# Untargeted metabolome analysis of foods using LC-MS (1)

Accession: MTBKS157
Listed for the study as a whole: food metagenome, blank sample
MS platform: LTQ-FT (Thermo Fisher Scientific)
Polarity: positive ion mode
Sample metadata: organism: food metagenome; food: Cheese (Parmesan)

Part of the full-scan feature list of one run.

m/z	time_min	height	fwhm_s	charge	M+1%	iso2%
675.752	63.32	2.3e4	118	-	-	-
839.149	63.32	2.0e4	67	-	-	-
518.835	63.32	1.6e4	84	-	-	-
697.230	63.38	2.0e4	58	-	-	-
626.683	63.38	1.5e4	27	-	-	-
653.736	63.43	3.3e4	74	-	-	-
683.489	63.43	3.2e4	36	-	-	-
789.154	63.43	2.9e4	59	-	-	-
599.593	63.50	3.5e4	41	-	-	-
706.303	63.50	3.3e4	60	-	-	-
618.773	63.50	2.6e4	22	-	-	-
642.458	63.50	2.5e4	25	-	-	-
654.012	63.57	8.5e4	224	-	-	-
954.462	63.64	2.7e5	22	1	53	-
976.436	63.64	1.5e5	26	1	45	-
653.920	63.64	7.5e4	138	-	-	-
379.223	63.64	6.0e4	40	-	-	-
477.734	63.64	5.6e4	22	2	75	-
784.783	63.71	5.8e4	64	-	-	-
706.702	63.71	3.3e4	96	-	-	-
674.571	63.71	2.3e4	43	-	-	-
654.103	63.79	7.7e4	256	-	-	-
759.440	63.86	7.3e4	37	-	-	-
610.564	63.86	1.7e4	201	-	-	-
719.312	63.95	1.4e5	326	-	-	-
272.258	63.95	1.1e5	23	1	22	-
618.857	63.95	3.8e4	28	-	-	-
719.917	63.95	1.7e4	28	-	-	-
674.842	64.03	8.3e4	177	-	-	-
959.644	64.03	2.3e4	41	-	-	-
642.187	64.10	3.1e4	32	-	-	-
599.427	64.10	2.3e4	59	-	-	-
1380.982	64.10	1.6e4	55	-	-	-
674.751	64.18	7.2e4	155	-	-	-
962.236	64.18	2.9e4	105	-	-	-
612.644	64.18	2.4e4	83	-	-	-
742.230	64.25	9.7e4	91	-	-	-
784.997	64.25	6.1e4	96	-	-	-
653.829	64.25	5.5e4	115	-	-	-
599.678	64.25	3.7e4	112	-	-	-
799.126	64.33	1.4e5	103	-	-	-
719.213	64.33	1.3e5	284	-	-	-
742.319	64.33	9.5e4	38	-	-	-
674.934	64.33	6.7e4	130	-	-	-
462.344	64.33	2.7e4	18	-	-	-
747.092	64.33	2.4e4	45	-	-	-
1122.386	64.33	2.3e4	31	-	-	-
259.190	64.40	4.8e4	23	-	-	-
233.174	64.40	2.1e4	31	-	-	-
784.675	64.49	5.1e4	31	-	-	-
438.333	64.49	2.5e4	18	-	-	-
654.194	64.56	5.6e4	99	-	-	-
675.116	64.56	4.5e4	62	-	-	-
618.606	64.56	3.7e4	40	-	-	-
618.773	64.56	3.2e4	102	-	-	-
719.716	64.56	2.4e4	50	-	-	-
719.512	64.64	1.1e5	228	-	-	-
930.045	64.64	1.0e5	26	2	107	-
674.660	64.70	4.2e4	168	-	-	-
618.691	64.70	3.7e4	106	-	-	-
613.789	64.70	3.1e4	34	-	-	-
675.026	64.77	6.7e4	95	-	-	-
742.128	64.84	8.5e4	192	-	-	-
742.227	64.90	9.1e4	101	-	-	-
759.320	64.90	3.0e4	69	-	-	-
599.510	64.96	2.8e4	75	-	-	-
583.324	64.96	1.9e4	32	-	-	-
563.831	64.96	1.6e4	62	-	-	-
729.916	65.03	1.0e5	23	2	85	-
967.427	65.03	3.0e4	35	-	-	-
706.805	65.03	2.2e4	35	-	-	-
731.415	65.03	1.8e4	16	-	-	-
759.207	65.10	3.2e4	40	-	-	-
683.590	65.10	2.4e4	48	-	-	-
642.362	65.10	2.0e4	53	-	-	-
308.185	65.16	2.0e4	32	-	-	-
1121.624	65.22	2.0e4	32	-	-	-
614.738	65.28	2.5e4	181	-	-	-
759.543	65.28	2.5e4	43	-	-	-
1120.595	65.28	2.1e4	24	-	-	-
599.426	65.36	2.0e4	51	-	-	-
697.231	65.36	1.8e4	92	-	-	-
723.103	65.36	1.6e4	20	-	-	-
927.651	65.43	1.2e5	28	-	-	-
1122.149	65.43	3.1e4	47	-	-	-
613.781	65.43	2.9e4	47	-	-	-
230.175	65.43	2.8e4	25	-	-	-
276.123	65.43	1.9e4	20	-	-	-
259.190	65.48	8.9e4	21	-	-	-
274.274	65.48	5.1e4	21	-	-	-
959.680	65.48	2.2e4	68	-	-	-
654.464	65.48	2.0e4	59	-	-	-
599.844	65.48	2.0e4	29	-	-	-
598.329	65.56	6.2e4	21	2	66	-
1122.387	65.56	2.3e4	43	-	-	-
709.057	65.56	2.2e4	56	-	-	-
519.210	65.56	2.2e4	161	-	-	-
826.610	65.56	1.8e4	44	-	-	-
785.109	65.62	2.8e4	37	-	-	-
674.569	65.62	2.3e4	38	-	-	-
354.134	65.78	1.0e5	28	1	25	-
719.014	65.78	3.5e4	99	-	-	-
378.311	65.84	9.2e4	28	1	24	-
719.810	65.84	1.8e4	92	-	-	-
846.083	65.84	1.6e4	29	-	-	-
320.149	65.89	6.2e4	33	1	19	-
366.275	65.89	3.7e4	22	-	-	-
759.434	65.89	2.3e4	33	-	-	-
750.201	66.03	2.4e4	128	-	-	-
517.715	66.03	2.2e4	55	-	-	-
401.337	66.07	2.8e4	18	-	-	-
759.321	66.07	2.2e4	31	-	-	-
359.254	66.11	4.4e4	68	-	-	-
719.712	66.11	2.9e4	94	-	-	-
561.196	66.18	1.9e4	88	-	-	-
1381.039	66.18	1.6e4	31	-	-	-
706.601	66.25	2.8e4	127	-	-	-
675.204	66.25	2.5e4	24	-	-	-
962.250	66.25	1.9e4	44	-	-	-
675.297	66.25	1.9e4	14	-	-	-
799.016	66.30	8.2e4	27	-	-	-
230.248	66.30	1.7e4	25	-	-	-
719.212	66.40	7.7e4	56	-	-	-
1124.090	66.40	1.9e4	87	-	-	-
599.428	66.40	1.7e4	82	-	-	-
618.525	66.46	2.0e4	42	-	-	-
642.360	66.46	2.0e4	18	-	-	-
742.323	66.53	7.0e4	75	-	-	-
683.690	66.53	1.7e4	13	-	-	-
850.465	66.53	1.6e4	24	-	-	-
1122.138	66.58	2.4e4	21	-	-	-
854.218	66.58	2.1e4	36	-	-	-
336.089	66.62	1.8e4	21	-	-	-
264.159	66.70	4.4e4	20	-	-	-
784.989	66.81	3.0e4	50	-	-	-
613.821	66.81	2.4e4	23	-	-	-
977.572	66.92	5.2e4	22	1	52	-
955.588	66.96	6.1e4	15	1	72	-
562.950	66.96	2.5e4	190	-	-	-
759.438	66.96	2.4e4	34	-	-	-
759.533	66.96	2.1e4	54	-	-	-
709.562	66.96	1.6e4	63	-	-	-
742.121	67.00	5.8e4	27	-	-	-
706.304	67.00	2.0e4	59	-	-	-
843.101	67.04	4.0e4	16	-	-	-
959.670	67.04	2.2e4	98	-	-	-
668.869	67.04	2.0e4	20	2	93	-
742.326	67.08	4.7e4	27	-	-	-
286.274	67.08	1.6e4	18	-	-	-
723.102	67.12	4.4e4	23	-	-	-
1023.478	67.12	2.5e4	13	-	-	-
560.318	67.12	1.9e4	69	-	-	-
747.082	67.19	1.6e4	19	-	-	-
723.245	67.26	2.9e4	40	-	-	-
742.219	67.29	4.6e4	23	-	-	-
962.239	67.29	2.5e4	30	-	-	-
967.418	67.29	2.2e4	39	-	-	-
215.164	67.29	1.9e4	24	-	-	-
799.336	67.43	4.2e4	22	-	-	-
854.361	67.43	1.9e4	19	-	-	-
742.623	67.43	1.7e4	26	-	-	-
846.093	67.43	1.6e4	22	-	-	-
719.611	67.46	3.3e4	30	-	-	-
853.871	67.46	1.9e4	17	-	-	-
675.027	67.50	2.1e4	65	-	-	-
962.235	67.50	2.0e4	42	-	-	-
843.784	67.50	1.7e4	52	-	-	-
843.103	67.53	3.8e4	55	-	-	-
722.956	67.53	3.0e4	50	-	-	-
613.817	67.53	2.3e4	10	-	-	-
393.238	67.58	8.7e4	48	1	30	-
1122.376	67.58	3.0e4	16	-	-	-
722.815	67.58	2.4e4	151	-	-	-
723.386	67.58	1.9e4	108	-	-	-
612.644	67.62	1.9e4	14	-	-	-
692.228	67.62	1.6e4	28	-	-	-
709.552	67.65	2.0e4	11	-	-	-
708.667	67.70	2.9e4	58	-	-	-
1122.150	67.76	2.7e4	26	-	-	-
674.659	67.76	2.5e4	72	-	-	-
706.604	67.85	2.3e4	40	-	-	-
750.203	67.85	2.2e4	96	-	-	-
853.872	67.85	1.7e4	39	-	-	-
989.575	67.88	7.5e4	21	1	60	-
1011.555	67.88	6.4e4	19	1	67	26
561.193	67.88	1.7e4	41	-	-	-
851.071	67.93	1.8e4	95	-	-	-
897.509	67.93	1.6e4	24	-	-	-
719.613	67.97	2.1e4	17	-	-	-
599.594	67.97	2.0e4	37	-	-	-
843.085	67.97	1.6e4	30	-	-	-
742.324	68.01	4.5e4	15	-	-	-
711.558	68.01	2.4e4	28	-	-	-
722.960	68.05	2.4e4	12	-	-	-
850.670	68.08	2.7e4	77	-	-	-
708.520	68.08	2.4e4	52	-	-	-
674.756	68.08	2.4e4	20	-	-	-
826.609	68.08	2.0e4	51	-	-	-
674.840	68.14	3.0e4	37	-	-	-
967.403	68.14	1.7e4	45	-	-	-
1120.613	68.21	1.8e4	61	1	87	-
952.417	68.25	3.3e4	47	-	-	-
711.729	68.25	2.0e4	42	-	-	-
653.831	68.25	1.6e4	41	-	-	-
697.229	68.25	1.6e4	32	-	-	-
905.438	68.30	3.5e4	24	1	66	-
883.462	68.35	8.4e4	24	1	56	18
583.255	68.35	3.9e4	24	1	28	-
1122.159	68.35	2.0e4	35	-	-	-
742.121	68.41	2.8e4	33	-	-	-
962.244	68.41	1.6e4	20	-	-	-
584.328	68.48	1.9e4	159	-	-	-
601.335	68.54	9.5e4	168	-	-	-
927.651	68.61	4.4e4	62	-	-	-
843.102	68.61	3.3e4	62	-	-	-
692.552	68.61	1.8e4	34	-	-	-
373.274	68.67	2.1e5	25	1	27	-
391.284	68.67	1.7e5	25	1	25	-
817.582	68.67	1.1e5	16	1	53	-
834.609	68.67	8.8e4	16	1	66	-
426.321	68.67	8.6e4	20	1	27	-
524.358	68.67	7.0e4	21	1	30	-
540.390	68.67	6.7e4	20	1	35	-
355.263	68.67	6.4e4	25	1	24	-
839.566	68.67	5.9e4	16	-	-	-
574.374	68.67	3.2e4	16	-	-	-
526.374	68.67	2.2e4	21	-	-	-
719.613	68.67	1.8e4	30	-	-	-
1009.621	68.67	1.7e4	20	-	-	-
583.324	68.71	6.4e4	150	-	-	-
409.296	68.71	3.9e4	25	-	-	-
440.278	68.71	3.3e4	21	-	-	-
277.183	68.71	2.0e4	21	-	-	-
408.277	68.71	1.6e4	82	-	-	-
613.802	68.76	2.2e4	25	-	-	-
692.379	68.76	1.8e4	24	-	-	-
427.223	68.90	6.3e4	24	1	32	-
850.459	68.90	2.3e4	31	-	-	-
711.889	68.90	2.1e4	18	-	-	-
826.610	69.06	2.4e4	149	-	-	-
706.387	69.06	1.6e4	67	-	-	-
722.815	69.13	2.5e4	52	-	-	-
326.215	69.13	1.7e4	21	-	-	-
602.339	69.18	3.1e4	152	-	-	-
613.793	69.18	2.2e4	15	-	-	-
962.228	69.18	1.6e4	27	-	-	-
230.117	69.23	1.1e5	32	1	16	-
722.957	69.23	3.0e4	223	-	-	-
1121.881	69.23	2.3e4	141	-	-	-
708.379	69.23	2.0e4	16	-	-	-
830.461	69.23	1.8e4	198	-	-	-
719.114	69.23	1.6e4	23	-	-	-
967.417	69.38	2.4e4	66	-	-	-
850.468	69.44	3.1e4	294	-	-	-
261.206	69.51	4.6e4	23	-	-	-
300.290	69.57	4.0e4	26	-	-	-
747.087	69.57	1.8e4	164	-	-	-
908.147	69.57	1.5e4	23	-	-	-
1121.639	69.67	2.3e4	21	-	-	-
711.557	69.67	1.9e4	184	-	-	-
709.726	69.67	1.6e4	86	-	-	-
709.225	69.73	5.7e4	322	-	-	-
843.451	69.73	3.6e4	170	-	-	-
799.129	69.73	2.4e4	36	-	-	-
691.881	69.73	1.8e4	41	-	-	-
719.402	69.73	1.7e4	35	-	-	-
843.283	69.82	3.2e4	262	-	-	-
329.149	69.82	1.8e4	18	-	-	-
723.251	69.82	1.6e4	31	-	-	-
600.802	69.88	2.8e4	18	-	-	-
709.559	69.96	2.6e4	199	-	-	-
723.387	70.03	1.8e4	96	-	-	-
711.724	70.11	2.5e4	202	-	-	-
843.617	70.11	2.5e4	135	-	-	-
708.371	70.11	1.6e4	109	-	-	-
464.294	70.18	2.5e4	30	2	70	-
300.290	70.23	1.4e5	26	1	20	-
608.052	70.23	2.4e4	43	-	-	-
607.765	70.23	2.0e4	63	-	-	-
850.272	70.23	1.6e4	86	-	-	-
708.667	70.31	2.4e4	35	-	-	-
851.074	70.31	2.4e4	169	-	-	-
723.242	70.31	2.3e4	148	-	-	-
830.858	70.38	1.6e4	168	-	-	-
826.443	70.46	2.5e4	132	-	-	-
851.067	70.46	2.5e4	163	-	-	-
228.196	70.46	2.1e4	40	-	-	-
357.311	70.46	2.1e4	23	-	-	-
709.056	70.53	6.3e4	313	3	67	-
850.669	70.53	3.3e4	356	-	-	-
237.148	70.68	3.2e4	25	-	-	-
692.217	70.68	2.6e4	179	-	-	-
692.382	70.77	2.7e4	169	-	-	-
897.509	70.85	1.6e4	75	-	-	-
607.907	70.95	2.1e4	47	-	-	-
826.775	70.95	1.9e4	72	-	-	-
712.054	70.95	1.7e4	76	-	-	-
1121.640	71.24	2.0e4	71	-	-	-
830.252	71.24	1.7e4	30	-	-	-
450.322	71.35	8.0e4	26	-	-	-
927.304	71.35	1.9e4	98	-	-	-
853.869	71.35	1.6e4	76	-	-	-
692.551	71.70	1.9e4	42	-	-	-
694.886	71.70	1.6e4	106	-	-	-
302.305	71.88	3.8e4	29	1	19	-
572.488	71.94	2.3e4	144	1	35	-
241.180	71.94	2.2e4	24	-	-	-
217.180	71.99	4.1e5	28	1	13	-
240.196	71.99	8.4e4	25	1	13	-
266.232	71.99	3.5e4	34	-	-	-
687.471	71.99	2.5e4	17	-	-	-
364.269	71.99	1.8e4	109	-	-	-
897.924	71.99	1.7e4	36	-	-	-
199.169	72.04	1.4e5	25	1	13	-
688.477	72.04	7.9e4	23	1	52	-
500.239	72.04	2.8e4	36	-	-	-
562.949	72.04	2.1e4	171	-	-	-
967.421	72.04	1.8e4	111	-	-	-
267.122	72.04	1.8e4	24	-	-	-
502.243	72.08	3.7e5	36	1	30	-
518.274	72.08	2.3e5	27	1	31	6
504.258	72.08	9.6e4	30	1	29	-
432.238	72.08	6.5e4	30	1	32	-
476.227	72.08	3.2e4	30	1	34	-
964.830	72.08	2.3e4	48	-	-	-
285.133	72.08	2.0e4	21	-	-	-
962.236	72.08	2.0e4	61	-	-	-
258.206	72.08	1.7e4	25	-	-	-
404.206	72.13	6.6e5	27	1	26	4
387.180	72.13	6.1e5	24	1	24	4
418.222	72.13	1.5e5	33	1	28	-
409.162	72.13	1.2e5	27	1	21	-
490.243	72.13	7.4e4	36	1	32	-
249.206	72.13	5.6e4	41	1	19	-
552.258	72.13	5.5e4	27	1	35	-
425.136	72.13	5.2e4	33	1	30	-
613.829	72.13	2.4e4	21	-	-	-
964.815	72.13	2.1e4	48	-	-	-
790.379	72.17	5.4e5	21	1	48	14
795.334	72.17	2.0e5	21	1	49	14
811.307	72.17	1.9e5	24	1	48	21
550.264	72.17	2.3e4	33	-	-	-
488.264	72.17	1.7e4	21	-	-	-
536.231	72.20	2.5e4	27	-	-	-
462.212	72.20	2.1e4	27	-	-	-
723.241	72.20	1.9e4	37	-	-	-
317.268	72.23	2.9e4	20	-	-	-
700.477	72.27	3.9e4	21	1	47	-
897.722	72.27	1.7e4	26	-	-	-
967.406	72.27	1.6e4	18	-	-	-
708.731	72.33	2.3e4	58	-	-	-
377.150	72.38	4.3e4	22	-	-	-
850.869	72.38	3.3e4	441	-	-	-
826.271	72.38	2.1e4	25	-	-	-
314.305	72.42	1.8e4	29	-	-	-
723.103	72.42	1.6e4	40	-	-	-
297.242	72.42	1.6e4	47	-	-	-
1121.891	72.48	2.1e4	36	-	-	-
722.953	72.48	1.6e4	35	-	-	-
898.114	72.48	1.6e4	37	-	-	-
897.711	72.56	1.9e4	26	-	-	-
394.307	72.56	1.7e4	19	-	-	-
843.281	72.56	1.6e4	29	-	-	-
708.887	72.66	5.5e4	299	-	-	-
258.279	72.86	2.3e4	24	-	-	-
317.268	72.92	9.2e4	27	-	-	-
562.070	72.98	4.5e4	38	-	-	-
343.165	72.98	3.4e4	22	-	-	-
675.746	72.98	3.2e4	35	-	-	-
613.684	72.98	2.6e4	33	-	-	-
830.662	72.98	1.9e4	19	-	-	-
967.412	73.02	4.5e4	35	-	-	-
1062.834	73.02	3.0e4	34	-	-	-
253.121	73.02	1.7e4	30	-	-	-
750.201	73.07	4.8e4	32	-	-	-
964.824	73.07	4.7e4	38	-	-	-
614.736	73.07	4.6e4	25	-	-	-
962.249	73.07	4.3e4	18	-	-	-
253.064	73.07	3.4e4	27	-	-	-
563.832	73.07	2.9e4	49	-	-	-
253.056	73.07	2.5e4	27	-	-	-
253.037	73.07	1.6e4	20	-	-	-
650.176	73.11	1.7e5	20	2	70	-
776.214	73.11	1.4e5	20	2	97	-
560.320	73.11	3.8e4	35	-	-	-
527.144	73.11	3.6e4	24	-	-	-
519.210	73.14	3.8e4	30	-	-	-
394.597	73.14	3.6e4	34	-	-	-
431.244	73.14	1.6e4	37	-	-	-
673.219	73.19	3.0e4	25	-	-	-
850.853	73.19	2.9e4	22	-	-	-
1063.077	73.19	2.8e4	48	-	-	-
605.089	73.19	2.4e4	25	-	-	-
253.114	73.19	1.7e4	18	-	-	-
516.972	73.23	4.0e4	30	-	-	-
1122.359	73.23	3.9e4	47	-	-	-
290.138	73.23	3.5e4	22	-	-	-
561.193	73.23	3.4e4	40	-	-	-
610.564	73.23	3.4e4	31	-	-	-
748.638	73.23	3.1e4	38	-	-	-
